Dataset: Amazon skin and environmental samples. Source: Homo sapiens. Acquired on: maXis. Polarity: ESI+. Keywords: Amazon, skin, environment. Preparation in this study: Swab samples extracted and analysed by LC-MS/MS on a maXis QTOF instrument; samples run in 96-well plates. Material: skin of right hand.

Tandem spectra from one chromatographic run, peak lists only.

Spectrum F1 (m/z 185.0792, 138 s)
99.9700;69,112.9778;62,113.0264;61,123.0769;83,125.9804;88,126.9691;72,131.0857;85,139.0255;79,141.0960;76,143.9997;89,145.9280;60,149.0921;84,153.0519;74,154.0669;100,155.0605;57,157.9479;54,162.0088;56,169.0835;90,173.9076;35

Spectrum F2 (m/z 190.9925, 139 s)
87.0456;19,91.0374;16,105.9750;11,107.0872;19,108.9446;21,121.9694;19,122.9490;17,125.9853;13,130.0859;75,131.0697;20,136.9564;16,138.9552;21,139.9815;11,140.0000;14,143.9964;20,144.1038;18,145.9929;15,146.9818;14,148.9662;14,149.9662;92,150.9367;12,167.9772;100,168.9786;19,169.9766;13,170.0284;23,179.0628;22,180.0818;16,182.0923;11

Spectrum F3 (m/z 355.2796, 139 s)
120.0804;21,136.0691;20,144.0895;30,163.0327;23,169.0965;22,183.1347;31,193.0529;23,194.0514;20,212.0470;26,222.0455;20,224.0496;19,234.0836;26,235.0885;26,267.9949;21,273.0435;27,291.0097;18,297.2546;25,297.2639;38,302.0221;21,313.1264;26,313.3129;20,324.9865;22,328.1624;19,331.0498;24,335.0407;24,353.0826;26,353.2320;20,355.2808;100

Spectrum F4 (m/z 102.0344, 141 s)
79.0179;68,79.0917;5,79.8840;7,82.0142;20,88.0252;100,91.0241;13,97.0309;25,100.0316;20

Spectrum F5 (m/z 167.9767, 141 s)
95.0876;31,98.9548;25,109.0235;56,121.9437;24,125.0620;27,125.0844;33,125.9898;37,126.0322;38,127.8847;22,141.0527;33,141.9781;30,143.1056;25,146.0241;26,149.9649;40,150.0952;21,150.1610;23,154.0274;31,167.9777;100

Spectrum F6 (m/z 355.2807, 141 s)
114.0920;15,121.0999;14,187.0292;22,197.1404;14,209.0756;19,217.0438;18,227.1191;23,242.0958;18,269.1156;13,280.1053;15,286.8566;13,289.0054;23,294.1415;15,295.0757;23,297.2353;20,308.1578;11,313.2073;19,315.0536;24,317.1779;20,326.0948;17,332.2047;17,333.0059;5,338.0860;25,355.2787;100

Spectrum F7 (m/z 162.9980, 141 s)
84.9568;35,115.9683;38,116.0690;41,120.0782;13,121.9728;62,126.0657;17,139.9841;100,140.9944;27,143.9964;62,144.9905;29,150.9782;23,160.0461;41,162.9971;68

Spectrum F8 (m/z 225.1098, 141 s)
85.1016;34,97.1007;36,97.9705;35,99.0438;31,123.0857;51,130.0883;28,141.9616;25,146.1034;23,154.9961;26,165.0927;42,165.1285;40,167.0637;38,167.9712;36,169.0887;32,181.0876;35,182.1030;43,184.9254;27,194.0541;40,195.1024;30,202.9948;29,206.1110;24,207.1712;29,208.0134;24,210.0138;31,210.0945;42,210.9916;29,221.0275;41,225.1079;100

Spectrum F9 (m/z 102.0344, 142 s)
79.0182;51,86.0248;26,88.0228;100,88.0594;25,91.0344;27,97.0262;35,100.0355;29

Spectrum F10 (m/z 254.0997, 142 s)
83.0219;25,87.0419;23,88.0445;30,97.1046;36,103.0767;31,113.0961;31,123.0791;26,161.0562;27,172.0984;100,173.1010;26,193.0474;29,193.9074;31,195.0635;33,195.1412;37,203.9759;24,210.1867;26,212.0788;30,213.0352;26,215.0351;38,217.0818;34,218.9311;25,224.0049;33,225.0773;35,235.1402;43,237.1871;37,239.1476;36,251.0202;32,254.1012;38

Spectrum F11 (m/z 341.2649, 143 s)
119.0825;23,138.9810;28,163.0771;19,180.1018;23,181.0930;32,204.0100;20,205.1189;24,220.9359;22,235.0183;11,238.0513;13,246.9235;17,267.1298;23,275.0674;7,279.1219;20,281.0577;20,281.2410;23,283.1446;23,284.1558;18,287.1495;18,289.0460;32,295.9274;22,313.2056;29,322.9289;27,336.0201;16,339.1798;23,341.2645;100

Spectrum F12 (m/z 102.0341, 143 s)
79.0183;79,79.9853;11,83.0020;20,83.0455;12,87.9718;19,88.0248;100,88.0725;6,90.0329;8,91.0810;4,97.0310;26,100.0336;17

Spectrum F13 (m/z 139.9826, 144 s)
79.0466;27,81.0288;31,82.0233;29,95.0876;41,98.9570;46,98.9726;27,98.9865;43,116.9655;37,120.9840;39,121.9678;27,123.0460;37,139.9837;100

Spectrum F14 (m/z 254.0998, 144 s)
113.1279;39,133.0413;68,152.9757;10,163.0352;27,167.0089;20,167.1426;40,172.0943;100,173.1012;34,176.1115;35,177.0917;48,181.1679;47,185.1282;57,186.1196;28,192.1507;24,193.0497;76,194.0016;20,194.0708;29,197.0790;36,198.9898;29,211.1563;34,213.0092;29,217.0204;19,217.9820;40,219.2107;23,221.2493;20,230.9642;10,233.0112;36,254.1008;85

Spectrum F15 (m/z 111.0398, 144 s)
87.0067;90,98.0295;77,99.0154;100

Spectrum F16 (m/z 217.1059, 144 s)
87.0456;31,106.9967;21,119.0869;23,129.0564;27,152.9830;23,154.9417;32,155.0728;37,158.0794;52,158.9915;31,167.1091;26,167.9145;28,171.1059;30,172.0981;53,172.9965;27,173.0958;35,176.9356;27,177.9764;22,185.0444;32,189.0849;24,192.9507;26,193.0032;32,194.9442;24,197.9451;22,198.0374;28,198.1437;30,199.0234;28,199.1328;21,217.1026;100

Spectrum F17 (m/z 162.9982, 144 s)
84.9605;43,98.9825;36,116.9660;43,118.0414;32,121.9735;38,122.9733;37,123.0813;30,125.0454;36,130.0543;35,131.9703;42,139.9848;56,140.9803;25,149.9772;100,152.0084;34,152.0525;41,160.9780;35,162.9958;28

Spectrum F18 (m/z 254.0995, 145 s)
82.0251;24,95.0876;27,99.0439;35,99.0854;28,103.0787;35,123.0747;34,159.0191;39,159.0667;26,168.9646;25,172.0966;54,174.0938;32,174.9947;32,181.1680;34,186.1112;25,189.1341;30,194.0795;26,194.1262;37,195.2135;27,196.0672;36,207.0540;30,213.9270;33,219.1371;25,221.1163;27,223.1429;29,230.8102;25,231.0337;29,238.1005;24,254.1004;100

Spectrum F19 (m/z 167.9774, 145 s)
81.0342;89,84.9587;55,88.0221;62,89.0641;79,93.0707;69,97.0674;66,97.9941;56,110.0222;61,121.1043;55,121.9766;61,125.0655;87,125.0921;76,125.9864;69,126.9487;65,126.9713;61,127.9589;64,135.9602;58,141.0566;69,143.9999;55,146.0554;60,148.0588;100,149.0910;57,149.9622;67,151.1004;85,159.0144;56,162.0088;65,164.9855;62,167.9801;67

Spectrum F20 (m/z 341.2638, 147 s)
129.0564;42,141.1597;38,163.1087;33,194.0291;22,201.9791;38,211.1301;40,223.0715;44,227.0920;26,235.1036;30,253.0748;60,267.9004;17,272.0587;26,279.1909;35,293.0616;29,298.9961;35,309.1986;31,314.2107;47,323.2325;33,339.1724;31,341.2643;100

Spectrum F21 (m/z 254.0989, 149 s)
97.1019;62,101.0562;33,107.0874;40,115.0773;47,118.1213;15,119.0977;36,125.0988;42,159.0203;33,160.0159;46,172.0069;33,172.0964;99,173.0723;13,175.1209;35,191.1489;45,194.0542;43,194.0902;30,195.0964;65,197.0315;53,206.8938;31,212.1049;17,219.2106;25,227.9768;23,229.8808;35,233.0476;28,233.2145;55,235.2470;25,237.2237;40,254.1022;100

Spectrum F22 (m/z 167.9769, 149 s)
84.9568;45,85.0301;41,95.0824;44,109.0318;64,116.9672;49,122.0139;43,125.0565;17,125.9877;52,126.9870;49,127.9184;38,131.9749;51,133.9854;28,136.9681;34,139.8542;13,139.9812;48,143.9845;36,144.0012;43,149.0595;31,149.0983;35,149.9516;39,149.9686;46,150.9611;29,155.0456;42,162.0037;54,164.9931;50,167.9790;100

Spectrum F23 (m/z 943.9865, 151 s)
267.1525;9,321.9365;23,369.0265;19,401.1304;13,462.9764;17,471.0231;14,508.5954;23,510.0311;19,536.0404;14,554.8159;13,558.8926;14,598.5437;17,638.5433;10,638.9855;11,650.7534;19,678.0547;12,679.9507;14,726.9675;12,764.0278;23,771.7349;11,774.8086;16,814.5909;14,871.5157;10,896.3755;15,911.9778;11,932.2072;11,940.9866;18,943.9978;100

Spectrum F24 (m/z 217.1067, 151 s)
87.0456;16,113.0602;18,113.9604;21,129.9364;15,154.9911;23,158.0778;41,159.0842;30,163.1266;7,173.0801;32,173.1010;22,176.9488;25,183.1023;18,187.0700;31,189.0657;20,192.9507;25,194.0873;26,194.9397;18,197.9786;22,198.1633;22,208.0219;9,217.1044;100

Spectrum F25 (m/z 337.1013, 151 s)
80.1027;5,149.1007;54,151.0955;100,172.0955;30,209.0957;23,214.9138;48,223.0300;54,226.0178;72,229.1098;59,255.0109;60,256.2601;22,261.1460;38,275.2586;34,277.1136;40,279.0914;46,280.1319;45,283.7002;14,285.0378;40,285.1452;38,290.1658;31,300.1385;52,313.2072;33,320.2906;43,335.0587;38,335.2198;45

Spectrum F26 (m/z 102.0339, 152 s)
79.0202;79,80.0137;23,83.0020;22,84.0905;20,88.0233;100,89.0678;10,90.0178;20,91.0279;50,97.0321;29,99.0221;25

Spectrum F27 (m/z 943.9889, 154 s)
195.1051;12,229.1248;10,285.1519;15,341.2075;10,371.1108;11,377.1634;14,415.9817;9,424.4829;14,444.0988;12,468.4507;13,470.0010;8,485.9955;9,539.4704;13,569.5411;10,574.7816;15,617.0699;9,681.4134;9,721.9589;13,730.5901;8,736.4266;11,765.0722;10,810.2164;9,827.4877;16,848.7537;12,935.3844;12,935.9560;9,937.0511;11,943.9904;100

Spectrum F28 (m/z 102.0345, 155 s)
75.0121;30,78.9803;12,79.0185;100,82.0196;25,83.0527;11,84.9605;26,88.0258;89,89.0265;26,91.0279;20,91.9234;17,97.0302;26,100.0375;21,100.0574;11,100.1290;5

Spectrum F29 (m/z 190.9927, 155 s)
87.0425;34,97.1124;8,98.9548;20,106.9781;20,121.9722;20,122.9732;27,126.9489;20,130.0881;34,133.0321;24,139.9859;9,147.1192;27,148.0926;14,149.9669;48,150.9293;15,150.9806;17,151.1786;13,152.1579;16,153.9681;16,161.0612;15,164.9496;9,166.9755;14,167.9505;15,167.9775;100,173.0565;17,178.0214;19,182.0278;3,190.9914;19

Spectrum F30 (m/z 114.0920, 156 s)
79.0546;11,114.0919;100
